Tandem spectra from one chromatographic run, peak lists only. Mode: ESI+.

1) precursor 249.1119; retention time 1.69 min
97.0651; 35
105.0701; 38
119.0856; 31
135.1167; 90
147.1164; 30
157.1010; 71
159.1167; 31
161.0959; 44
175.1116; 72
185.0960; 79
189.0910; 40
203.1065; 100
231.1016; 63
249.1118; 88

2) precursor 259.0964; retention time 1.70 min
121.0649; 65
142.0777; 21
143.0854; 22
157.1010; 52
159.0803; 20
161.0959; 25
171.0804; 27
175.1117; 37
185.0960; 100
203.1066; 34
213.0908; 95
231.1013; 58
241.0857; 34
259.0959; 40

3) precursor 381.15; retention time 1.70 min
171.9513; 2
381.1517; 100

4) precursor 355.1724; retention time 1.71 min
63.8861; 14
85.0782; 1
105.9477; 1
114.0915; 11
140.0486; 1
193.0491; 5
193.0839; 1
203.0524; 4
355.1725; 100

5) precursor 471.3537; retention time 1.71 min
96.0810; 23
114.0915; 100
132.1018; 12
209.1647; 43
227.1752; 54
228.1591; 79
245.1857; 50
322.2487; 32
340.2592; 29
341.2422; 45
358.2696; 64
453.3435; 38
454.3312; 15
471.3539; 54

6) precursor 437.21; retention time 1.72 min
63.9382; 18
63.9419; 6
149.0234; 11
203.0524; 100

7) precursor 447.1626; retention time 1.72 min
205.0470; 100
206.0505; 5
250.0809; 21
447.1624; 12

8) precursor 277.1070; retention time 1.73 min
69.0341; 51
95.0494; 63
97.0651; 100
125.0598; 46
137.0597; 60
153.0546; 54
157.1011; 76
161.0959; 46
175.1121; 45
185.0961; 75
203.1067; 63
213.0913; 47
217.0854; 47
231.1013; 65

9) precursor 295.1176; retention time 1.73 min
95.0497; 38
137.0598; 50
157.1009; 46
161.0961; 39
163.0751; 35
175.1115; 79
185.0962; 54
187.1121; 35
189.0910; 34
203.1065; 100
213.0908; 30
231.1015; 85
234.9874; 41
295.1170; 35

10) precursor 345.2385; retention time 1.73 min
69.0703; 3
96.0812; 6
114.0915; 100
115.0756; 3
115.0951; 3
132.1019; 16
137.0595; 9
227.1752; 9
228.1592; 59
229.1627; 5
245.1857; 16
327.2274; 25
328.2308; 3

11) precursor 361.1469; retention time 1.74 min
64.0825; 4
64.0860; 28
199.0943; 3
301.1242; 3
324.1311; 2
361.1465; 100

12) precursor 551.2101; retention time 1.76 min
64.0230; 4
64.0268; 6
189.0521; 7
205.0469; 100
206.0503; 6
249.0726; 8
250.0807; 24
263.0887; 15
293.0990; 49
307.1150; 48
308.1182; 5
323.1092; 3
551.2086; 14

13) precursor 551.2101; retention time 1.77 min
189.0518; 13
205.0469; 100
206.0504; 16
218.0542; 5
249.0730; 10
250.0808; 30
251.0851; 6
263.0886; 15
293.0992; 52
294.1024; 11
307.1148; 48
308.1183; 13
323.1088; 3
551.2086; 13

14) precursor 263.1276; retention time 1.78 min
97.0651; 34
109.0651; 33
121.0648; 31
131.0854; 55
147.0800; 42
159.0803; 62
161.0961; 67
173.0965; 27
173.1325; 26
187.1115; 100
189.1270; 60
199.1113; 48
217.1210; 29
263.1273; 58

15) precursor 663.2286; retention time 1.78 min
107.0493; 9
123.0441; 36
137.0596; 70
147.0439; 17
165.0544; 13
167.0700; 5
177.0544; 100
178.0582; 6
179.0699; 14
189.0541; 5
193.0857; 5
207.0649; 5
211.0962; 42
331.1172; 11

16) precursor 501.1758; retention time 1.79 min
107.0493; 22
123.0441; 29
135.0440; 7
137.0596; 5
147.0439; 13
149.0596; 5
161.0596; 5
165.0546; 7
167.0703; 3
177.0545; 100
178.0581; 7
189.0542; 4
195.0651; 3
207.0648; 5

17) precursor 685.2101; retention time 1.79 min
123.0439; 8
165.0549; 5
177.0546; 11
203.0524; 50
217.0827; 7
331.1187; 5
353.0984; 37
371.1071; 30
395.1294; 7
403.7761; 5
505.1450; 66
523.1528; 20
533.1615; 25
685.2098; 100

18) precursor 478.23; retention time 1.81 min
63.9710; 10
63.9745; 43
119.0494; 20
173.1327; 17
201.1274; 21
205.0470; 100
206.0510; 34
235.1327; 8
245.1168; 26
250.0812; 22
251.0849; 17
263.1277; 18
459.2921; 27
460.2950; 7

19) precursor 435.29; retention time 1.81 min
64.9332; 1
435.2938; 100

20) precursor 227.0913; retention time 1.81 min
93.0702; 11
107.0856; 5
114.0915; 6
121.0649; 78
122.0681; 5
123.0439; 4
140.0468; 13
149.0596; 33
155.0701; 12
159.0554; 5
177.0545; 100
178.0582; 9
181.0858; 41
209.0806; 6

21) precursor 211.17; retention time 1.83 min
69.0704; 43
83.0495; 37
85.0288; 59
95.0858; 100
109.1013; 99
119.0856; 37
121.1012; 83
135.1167; 40
137.0596; 43
137.0959; 58
155.1065; 75
175.1479; 46
193.1586; 59
211.1689; 48

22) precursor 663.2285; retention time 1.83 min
107.0493; 10
123.0441; 30
137.0596; 58
139.0387; 6
147.0440; 15
165.0545; 10
177.0545; 100
179.0700; 8
189.0552; 4
193.0862; 6
195.1016; 5
207.0652; 5
211.0962; 31
331.1177; 9

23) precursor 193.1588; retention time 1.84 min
69.0704; 25
81.0703; 25
83.0496; 43
95.0858; 49
107.0858; 32
109.1014; 60
119.0856; 43
121.1012; 34
123.0805; 26
133.1011; 40
135.1168; 48
137.0959; 46
175.1480; 65
193.1586; 100

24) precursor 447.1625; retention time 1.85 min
189.0520; 42
190.0558; 4
205.0468; 6
235.0573; 5
250.0809; 100
251.0845; 9
447.1626; 14

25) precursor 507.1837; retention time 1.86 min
65.0426; 5
205.0469; 100
206.0542; 29
218.0550; 5
219.0628; 10
249.0731; 7
293.0990; 47
294.1039; 4
307.1151; 46
308.1189; 5
343.1118; 6
344.1160; 4
379.2682; 10

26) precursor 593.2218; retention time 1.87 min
65.0375; 10
65.0411; 7
123.0441; 14
137.0596; 67
147.0443; 5
175.0370; 18
219.0629; 19
234.0860; 100
235.0914; 6
351.1047; 43
365.1201; 40
431.1673; 42
432.1708; 5
593.2203; 26

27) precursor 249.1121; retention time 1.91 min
129.0700; 21
131.0856; 36
143.0855; 10
157.0647; 16
159.0804; 69
161.0960; 25
171.0803; 15
187.0753; 52
189.0909; 29
199.0752; 9
204.0779; 32
216.0777; 14
231.1016; 23
249.1120; 100

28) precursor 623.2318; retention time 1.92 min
64.0201; 16
205.0469; 42
219.0626; 8
233.0779; 6
234.0860; 100
235.0917; 9
247.0936; 6
249.0731; 15
381.1152; 52
395.1313; 59
396.1331; 6
461.1778; 67
462.1822; 9
623.2299; 12

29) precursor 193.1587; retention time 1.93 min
69.0704; 23
81.0703; 25
83.0496; 37
95.0859; 42
105.0701; 24
107.0857; 27
109.1014; 49
119.0856; 40
121.1013; 24
133.1012; 40
135.1167; 50
137.0960; 45
175.1480; 59
193.1586; 100

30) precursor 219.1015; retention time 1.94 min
129.0698; 14
131.0855; 34
141.0697; 15
145.1011; 11
157.0646; 19
159.0803; 30
159.1165; 11
169.0645; 13
174.0674; 47
175.0751; 11
186.0672; 12
189.0909; 100
201.0909; 41
219.1014; 43

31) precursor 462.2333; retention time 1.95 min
97.0651; 13
109.0650; 100
119.0859; 11
121.0649; 64
127.0754; 24
129.0910; 14
139.0754; 17
157.0857; 28
161.0955; 14
201.1273; 34
205.1222; 11
219.1378; 36
229.1223; 12
247.1330; 19

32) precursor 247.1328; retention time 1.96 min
69.0704; 31
93.0702; 26
97.0651; 99
109.0650; 25
121.0649; 35
131.0854; 42
159.0803; 41
159.1167; 26
173.1324; 44
183.1167; 46
201.1272; 100
219.1376; 31
229.1221; 28
247.1324; 32

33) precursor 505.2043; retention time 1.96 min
64.0171; 3
205.0469; 100
206.0504; 6
217.0833; 6
249.0737; 3
293.0990; 14
307.1148; 12
505.2044; 16

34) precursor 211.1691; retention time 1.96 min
69.0704; 37
83.0495; 37
85.0288; 63
95.0858; 100
109.1013; 95
119.0855; 40
121.1012; 79
135.1167; 44
137.0596; 41
137.0960; 59
155.1064; 89
175.1479; 49
193.1586; 58
211.1691; 48

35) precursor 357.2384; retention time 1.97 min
85.0652; 23
96.0811; 10
113.0599; 15
114.0915; 100
115.0949; 3
132.1019; 11
190.1224; 7
207.1495; 3
208.1330; 21
227.1752; 7
228.1592; 24
245.1859; 8

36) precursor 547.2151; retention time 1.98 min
185.0421; 5
247.0938; 52
248.0992; 5
384.1544; 7
385.1619; 100
386.1646; 14
547.2152; 59

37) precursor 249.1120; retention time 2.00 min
129.0700; 19
131.0855; 38
143.0854; 13
157.0647; 17
159.0803; 74
161.0959; 27
171.0802; 19
187.0752; 56
189.0909; 29
203.1430; 11
204.0779; 32
216.0778; 12
231.1015; 22
249.1119; 100

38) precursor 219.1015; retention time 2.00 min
129.0699; 13
131.0855; 36
141.0698; 17
145.1012; 9
157.0647; 16
159.0804; 30
169.0645; 14
174.0674; 48
175.0751; 13
186.0675; 13
189.0909; 100
190.0940; 11
201.0908; 42
219.1013; 43

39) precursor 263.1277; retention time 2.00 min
81.0703; 47
97.0651; 38
109.0650; 73
121.0650; 32
127.0754; 41
131.0855; 100
137.0597; 25
147.0803; 43
159.0803; 44
161.1323; 32
171.1166; 30
189.1273; 48
217.1221; 39
263.1275; 52

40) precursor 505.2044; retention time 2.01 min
205.0470; 100
206.0503; 7
217.0836; 5
249.0733; 3
293.0992; 15
307.1151; 15
505.2043; 17

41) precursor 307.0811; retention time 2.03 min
61.0291; 12
133.0647; 20
147.0439; 44
161.0595; 100
173.0597; 28
177.0544; 15
189.0545; 83
197.0595; 13
199.0752; 12
201.0544; 74
213.0545; 16
215.0701; 24
229.0492; 27
243.0648; 22

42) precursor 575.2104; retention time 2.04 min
127.0142; 2
150.8600; 2
166.0491; 2
174.9680; 3
269.0106; 3
333.1152; 2
397.1247; 15
443.1670; 5
479.3730; 2
560.1874; 4
575.2105; 100

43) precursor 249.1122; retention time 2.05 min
129.0699; 21
131.0855; 32
143.0853; 9
157.0648; 17
159.0803; 71
161.0960; 22
171.0802; 18
187.0752; 52
189.0910; 28
199.0749; 10
204.0779; 32
216.0776; 12
231.1013; 22
249.1119; 100

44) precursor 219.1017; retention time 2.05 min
129.0699; 13
131.0855; 29
141.0697; 15
157.0647; 19
159.0804; 32
169.0645; 13
174.0674; 46
175.0748; 11
186.0673; 11
189.0909; 100
190.0944; 8
191.1064; 6
201.0908; 39
219.1013; 46

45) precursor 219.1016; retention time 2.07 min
129.0700; 19
131.0856; 31
141.0699; 20
157.0648; 20
159.0805; 31
169.0646; 14
174.0676; 51
175.0735; 17
186.0675; 13
189.0910; 100
190.0943; 27
201.0910; 40
202.0945; 10
219.1015; 39

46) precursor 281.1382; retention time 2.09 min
97.0651; 22
109.0649; 40
145.1008; 24
147.0804; 25
147.1166; 28
161.1323; 36
171.1167; 63
175.0752; 28
175.1116; 21
189.1272; 90
199.1115; 24
217.1220; 100
235.1325; 31
281.1383; 38

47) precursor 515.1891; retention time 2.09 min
51.0402; 2
63.9304; 2
64.0207; 2
64.9733; 3
79.9914; 3
106.9921; 3
127.8839; 3
195.1266; 3
243.8235; 3
432.6973; 3
446.0589; 3
515.1886; 100

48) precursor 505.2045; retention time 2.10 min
175.0364; 14
205.0470; 10
206.0540; 4
219.0629; 15
234.0861; 100
235.0903; 6
247.0568; 3
263.0887; 37
264.0916; 3
277.1045; 30
278.1078; 3
293.0989; 8
505.2036; 21

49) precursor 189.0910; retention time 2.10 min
105.0701; 3
119.0858; 3
129.0700; 22
131.0856; 4
133.0647; 3
133.1012; 5
147.1169; 3
157.0647; 19
158.0724; 5
161.0597; 5
161.0958; 6
174.0675; 44
175.0707; 4
189.0909; 100

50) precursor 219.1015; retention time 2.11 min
129.0698; 14
131.0855; 25
141.0698; 15
157.0647; 17
158.0726; 7
159.0803; 29
169.0646; 14
174.0674; 46
175.0748; 11
186.0675; 10
189.0908; 100
190.0942; 9
201.0908; 41
219.1014; 42

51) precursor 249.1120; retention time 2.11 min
129.0699; 20
131.0855; 33
143.0855; 9
157.0648; 16
159.0803; 72
161.0959; 26
171.0803; 18
187.0753; 52
189.0909; 31
199.0755; 9
204.0779; 35
216.0779; 11
231.1015; 20
249.1120; 100

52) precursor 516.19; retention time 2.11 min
114.0913; 23
137.0594; 35
149.0591; 8
151.0389; 9
177.0545; 23
219.1006; 7
238.7853; 5
241.0858; 5
249.1113; 7
277.6902; 5
293.8958; 5
300.0526; 5
450.2204; 5
516.1929; 100

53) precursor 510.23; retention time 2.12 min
56.8958; 4
114.0912; 25
115.0936; 4
151.0381; 5
159.0791; 5
161.0589; 5
189.0909; 11
204.1976; 4
219.1014; 100
220.1051; 8
346.3596; 5
372.2570; 4
381.2614; 5

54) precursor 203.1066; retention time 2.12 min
63.9610; 9
84.9601; 9
95.0856; 8
119.0858; 8
128.0619; 10
143.0853; 36
147.1168; 12
161.0958; 10
162.0674; 15
171.0802; 55
174.0673; 15
175.0752; 37
188.0830; 13
203.1064; 100

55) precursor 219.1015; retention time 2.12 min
129.0699; 15
131.0855; 30
141.0698; 19
157.0647; 21
159.0804; 30
169.0644; 14
174.0674; 49
175.0733; 18
186.0674; 13
189.0908; 100
190.0942; 26
201.0908; 41
202.0942; 11
219.1013; 39

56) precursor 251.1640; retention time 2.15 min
69.0704; 6
95.0859; 14
107.0858; 15
109.1013; 5
121.1013; 25
145.1011; 5
149.0961; 28
151.0753; 5
163.1482; 5
177.1637; 100
178.1670; 10
187.1479; 7
205.1586; 28
233.1535; 5

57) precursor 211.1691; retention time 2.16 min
69.0705; 46
83.0496; 42
85.0288; 69
95.0858; 100
107.0858; 37
109.1013; 99
119.0856; 40
121.1012; 85
137.0960; 64
149.1323; 37
155.1065; 85
175.1479; 48
193.1585; 56
211.1689; 53

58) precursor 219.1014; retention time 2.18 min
129.0699; 17
131.0854; 30
141.0697; 18
157.0646; 19
159.0803; 29
169.0644; 14
174.0673; 54
175.0733; 19
186.0673; 14
189.0907; 100
190.0941; 28
201.0907; 39
202.0941; 12
219.1013; 39

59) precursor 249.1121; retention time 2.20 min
129.0700; 17
131.0855; 36
143.0854; 13
157.0646; 18
159.0804; 74
161.0960; 33
171.0800; 16
187.0752; 53
189.0908; 33
203.1430; 17
204.0780; 31
216.0775; 12
231.1017; 21
249.1119; 100

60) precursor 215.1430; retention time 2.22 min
59.0497; 6
119.0855; 9
131.0856; 7
145.1010; 66
157.1011; 20
159.0803; 10
159.1162; 6
171.1164; 8
173.0960; 25
173.1322; 17
182.1090; 8
187.1478; 26
197.1322; 22
215.1428; 100

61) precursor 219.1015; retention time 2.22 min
129.0698; 15
131.0854; 29
141.0695; 16
157.0645; 19
159.0802; 32
169.0643; 11
174.0673; 45
175.0746; 14
186.0671; 13
189.0907; 100
190.0940; 9
191.1061; 8
201.0907; 45
219.1012; 44

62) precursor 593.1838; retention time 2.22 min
114.0917; 6
185.0204; 14
203.0311; 45
250.0812; 14
295.0797; 24
439.1199; 26
471.1253; 5
489.1343; 15
517.1312; 6
518.1409; 35
519.1445; 14
574.3642; 90
575.3643; 27
593.1840; 100

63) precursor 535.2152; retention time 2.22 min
205.0469; 100
206.0507; 5
218.0541; 6
219.0623; 6
233.0777; 5
234.0858; 50
235.0898; 5
247.0936; 16
249.0726; 11
293.0992; 69
294.1028; 7
307.1148; 65
308.1183; 7
535.2146; 13

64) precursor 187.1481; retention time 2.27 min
55.9351; 9
69.0704; 12
93.0702; 6
95.0859; 10
105.0702; 10
117.0699; 8
119.0857; 8
131.0856; 29
144.0938; 6
145.1011; 100
146.1042; 7
159.1168; 16
172.1245; 6
187.1480; 66

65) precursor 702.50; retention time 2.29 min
701.4932; 100
702.4963; 87

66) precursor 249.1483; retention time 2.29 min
69.0704; 19
95.0859; 16
97.0652; 40
107.0495; 12
107.0858; 51
119.0856; 20
135.0804; 16
145.1013; 38
161.0961; 50
161.1321; 15
175.1479; 23
185.1327; 13
203.1430; 68
249.1484; 100

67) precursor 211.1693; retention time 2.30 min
69.0705; 38
83.0497; 38
85.0289; 65
93.0703; 37
95.0859; 95
109.1014; 94
119.0857; 47
121.1013; 78
135.1169; 49
137.0961; 61
155.1065; 100
175.1481; 49
193.1587; 56
211.1691; 63

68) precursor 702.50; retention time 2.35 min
63.7514; 6
96.7744; 1
702.4963; 100

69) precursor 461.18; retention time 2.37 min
114.0914; 20
209.1647; 3
219.0625; 11
228.1592; 3
234.0860; 100
235.0899; 10
461.1785; 6

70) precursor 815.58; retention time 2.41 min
62.0931; 1
105.1359; 1
229.8155; 1
498.7286; 1
799.3354; 1
815.5798; 100

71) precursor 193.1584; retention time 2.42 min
81.0703; 25
83.0495; 31
95.0858; 50
107.0857; 31
109.1013; 82
119.0856; 40
121.1012; 32
123.0804; 37
133.1010; 32
135.1167; 80
137.0959; 36
149.1324; 19
175.1480; 48
193.1585; 100

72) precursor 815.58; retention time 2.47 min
63.0519; 1
166.8454; 1
434.8734; 1
685.2776; 1
815.5804; 100

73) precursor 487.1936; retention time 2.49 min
114.0915; 19
363.1206; 6
364.1259; 3
379.1153; 6
382.1377; 23
383.1447; 7
394.1382; 26
397.1249; 22
411.1419; 6
412.1487; 100
413.1527; 22
457.1812; 7
487.1937; 45

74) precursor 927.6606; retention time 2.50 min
927.6600; 100

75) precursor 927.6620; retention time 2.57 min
64.4333; 2
927.6609; 100

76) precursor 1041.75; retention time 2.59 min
1040.7454; 85
1041.7477; 100

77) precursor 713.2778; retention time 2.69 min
114.0914; 5
205.0468; 100
206.0504; 5
249.0735; 4
293.0989; 30
307.1149; 34
412.1495; 14
425.1568; 38
713.2748; 7

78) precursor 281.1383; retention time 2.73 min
131.0855; 16
145.1009; 23
147.1170; 24
161.1322; 26
171.1165; 61
173.1323; 30
175.1116; 21
177.1272; 17
189.1271; 73
199.1113; 20
217.1221; 100
235.1321; 25
245.1169; 14
281.1379; 51

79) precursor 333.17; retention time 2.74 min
114.0916; 18
159.0808; 10
165.0552; 13
187.0757; 11
191.0703; 27
205.0860; 59
217.0862; 19
219.1016; 22
231.1017; 100
232.1051; 11
237.1276; 14
257.1170; 13
265.1223; 13
297.1489; 13

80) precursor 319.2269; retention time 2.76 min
81.0703; 41
95.0860; 32
105.0702; 38
107.0856; 20
109.1015; 22
137.1325; 45
147.1167; 27
159.1168; 21
199.1476; 20
227.1788; 24
255.2105; 100
273.2208; 40
283.2052; 39
301.2159; 44

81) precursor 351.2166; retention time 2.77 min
107.0857; 18
114.0915; 13
121.1013; 20
135.0803; 100
137.0959; 19
149.0960; 32
155.0703; 16
179.1063; 21
201.1270; 23
255.1745; 16
273.1842; 18
315.1951; 80
333.2052; 35
351.2153; 29

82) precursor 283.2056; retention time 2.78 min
95.0859; 21
105.0700; 19
121.0285; 28
145.1009; 42
157.1007; 21
169.1005; 24
171.1165; 100
195.1163; 34
197.1321; 19
199.1478; 54
209.1321; 23
237.1634; 27
265.1945; 20
283.2048; 78

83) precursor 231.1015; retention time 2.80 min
142.0776; 17
143.0856; 20
145.1012; 16
147.0802; 15
157.1009; 42
161.0961; 17
175.1114; 19
185.0958; 100
186.1001; 14
187.1114; 23
189.0908; 15
203.1068; 29
213.0906; 28
231.1014; 47

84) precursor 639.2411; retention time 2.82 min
65.0164; 7
65.0200; 13
114.0914; 21
205.0471; 18
234.0867; 20
379.1149; 16
382.1384; 24
383.1461; 7
394.1379; 37
397.1257; 30
411.1399; 7
412.1488; 100
413.1529; 16
639.2400; 28

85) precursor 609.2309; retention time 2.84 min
114.0913; 13
234.0860; 16
363.1198; 7
379.1143; 9
381.1302; 6
382.1377; 24
383.1448; 11
394.1382; 28
395.1433; 5
397.1251; 30
411.1402; 9
412.1487; 100
413.1534; 17
609.2295; 27

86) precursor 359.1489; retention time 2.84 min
121.0285; 41
181.0493; 29
240.0774; 38
253.0853; 96
253.1214; 44
254.0913; 23
281.1164; 26
283.0965; 37
284.1034; 25
299.1269; 43
309.1113; 23
313.1062; 100
313.1428; 62
327.1219; 54

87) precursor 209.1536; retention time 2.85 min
69.0340; 8
81.0338; 8
107.0857; 8
109.0648; 8
121.1012; 12
123.0803; 7
123.1166; 6
149.0957; 7
149.1322; 7
151.1116; 6
165.1272; 100
166.1305; 9
203.9380; 10
209.1532; 17

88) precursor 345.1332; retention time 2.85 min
111.0442; 20
114.0914; 28
139.0388; 23
239.0698; 21
239.1057; 21
243.0652; 13
256.0719; 16
267.1012; 38
268.0723; 22
269.0805; 30
284.1036; 18
296.1042; 20
299.0913; 100
300.0949; 13

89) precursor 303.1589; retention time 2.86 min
97.0650; 12
99.0807; 12
109.1013; 28
137.0959; 16
151.0388; 82
151.0750; 11
151.1115; 26
159.0802; 26
177.0907; 25
179.1063; 19
191.0699; 22
217.0856; 16
285.1480; 10
303.1585; 100

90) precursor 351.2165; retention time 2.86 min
95.0859; 14
107.0857; 35
119.0856; 22
121.1012; 34
123.0804; 13
133.1012; 18
135.0803; 100
137.0959; 16
149.0960; 36
157.1010; 14
161.0959; 19
175.1115; 12
179.1064; 18
297.1845; 13

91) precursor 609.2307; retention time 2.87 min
114.0914; 14
189.0527; 8
379.1145; 10
381.1297; 8
382.1382; 27
383.1438; 17
394.1386; 31
395.1420; 13
397.1252; 31
398.1284; 14
411.1418; 8
412.1488; 100
413.1530; 41
609.2278; 19

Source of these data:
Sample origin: Euphorbiaceae
Instrument: Q-Exactive Plus
Preparation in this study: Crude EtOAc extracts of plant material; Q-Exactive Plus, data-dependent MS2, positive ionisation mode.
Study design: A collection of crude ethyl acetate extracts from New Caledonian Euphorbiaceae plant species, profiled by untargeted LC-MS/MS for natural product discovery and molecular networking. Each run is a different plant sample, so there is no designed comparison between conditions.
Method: Q-Exactive Plus, ddMS2, positive mode
Setting: New Caledonia
Extract: ethyl acetate
Material: plant crude extract
Title: New Caledonian Euphorbiaceae part1
Accession: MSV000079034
